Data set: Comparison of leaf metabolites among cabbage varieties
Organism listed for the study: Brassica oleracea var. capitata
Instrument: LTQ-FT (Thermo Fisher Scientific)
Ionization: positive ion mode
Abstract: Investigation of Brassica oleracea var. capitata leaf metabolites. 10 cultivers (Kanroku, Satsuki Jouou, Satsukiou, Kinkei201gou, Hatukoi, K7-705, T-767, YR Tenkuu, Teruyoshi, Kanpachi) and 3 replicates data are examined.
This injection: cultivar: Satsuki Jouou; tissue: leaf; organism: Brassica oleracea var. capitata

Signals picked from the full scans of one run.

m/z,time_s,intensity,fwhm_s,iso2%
594.254,1095,1.4e4,7,-
1104.703,1095,1.0e4,15,-
810.453,1095,9.5e3,36,-
252.217,1095,7.7e3,43,-
381.035,1097,2.4e4,13,-
224.185,1097,2.0e4,30,-
235.183,1098,4.5e4,7,-
339.111,1098,3.7e4,13,-
947.381,1098,2.1e4,11,-
207.159,1098,7.5e3,23,-
378.017,1098,5.2e3,48,-
356.134,1100,4.6e4,8,-
441.097,1100,3.1e4,14,-
694.234,1100,2.3e4,8,-
355.099,1102,2.8e4,12,-
382.029,1102,1.9e4,21,-
249.206,1105,2.1e4,17,-
324.207,1105,1.0e4,48,-
458.126,1107,3.7e4,12,-
441.087,1107,1.4e4,9,-
344.108,1107,1.1e4,14,-
378.040,1109,3.6e4,11,-
318.153,1109,3.3e4,8,-
318.149,1109,3.0e4,10,-
198.185,1109,1.5e4,8,-
223.584,1109,1.1e4,101,-
1121.730,1109,1.1e4,93,-
811.904,1109,9.3e3,16,-
811.878,1109,6.3e3,18,-
876.259,1110,5.0e4,8,-
469.353,1110,3.5e4,22,-
387.127,1110,1.2e4,13,-
266.235,1110,5.2e3,27,-
224.186,1112,1.9e4,35,-
613.212,1112,7.7e3,36,-
1140.653,1112,7.0e3,13,-
195.088,1112,7.0e3,16,-
388.254,1114,2.1e4,9,-
406.164,1114,1.5e4,15,-
472.202,1117,3.1e4,9,-
387.128,1117,2.8e4,9,-
551.853,1117,1.7e4,70,-
381.035,1119,2.6e4,16,-
424.120,1119,2.6e4,9,-
574.024,1119,2.5e4,10,-
308.000,1119,1.1e4,48,-
877.145,1121,3.7e4,8,-
501.060,1121,1.9e4,8,-
479.064,1121,1.8e4,13,-
497.117,1121,1.5e4,10,-
1104.380,1121,1.1e4,13,-
1049.451,1123,2.7e4,12,-
380.038,1123,1.2e4,15,-
235.184,1125,1.2e4,11,-
382.029,1127,1.8e4,24,-
818.913,1129,1.5e4,54,-
811.918,1132,3.2e4,71,-
811.901,1132,9.4e3,27,-
376.042,1135,3.6e4,98,-
380.028,1135,2.3e4,102,-
810.956,1135,1.2e4,16,-
369.114,1137,2.1e4,9,-
387.118,1137,1.1e4,9,-
379.043,1137,7.8e3,31,-
487.192,1139,2.2e4,8,-
294.263,1139,1.3e4,11,-
493.117,1139,7.1e3,18,-
611.275,1141,5.3e3,22,-
1147.757,1143,1.8e4,33,-
332.171,1145,1.8e4,13,-
309.997,1145,1.2e4,57,-
541.275,1145,8.8e3,22,-
607.264,1148,9.6e3,21,-
904.308,1150,5.0e4,6,-
476.213,1150,2.2e4,9,-
294.263,1150,1.4e4,23,-
380.042,1150,7.0e3,24,-
378.039,1152,3.6e4,25,-
198.185,1152,1.2e4,27,-
142.097,1152,9.5e3,39,-
1118.764,1152,8.6e3,33,-
810.452,1152,8.5e3,26,-
541.281,1154,1.4e4,94,-
1123.600,1154,9.5e3,50,-
225.075,1156,2.9e4,13,-
570.218,1156,2.1e4,8,-
657.265,1156,8.6e3,17,-
225.073,1158,1.3e4,10,-
790.237,1160,4.3e4,10,-
538.191,1160,4.2e4,8,-
1003.475,1160,3.1e4,10,-
995.401,1160,3.0e4,11,-
251.091,1160,2.3e4,8,-
795.232,1160,8.7e3,11,-
810.340,1160,8.0e3,17,-
457.091,1162,2.4e4,8,-
249.206,1162,1.8e4,34,-
540.595,1162,5.7e3,13,-
308.000,1164,1.4e4,54,-
387.191,1168,4.7e4,9,-
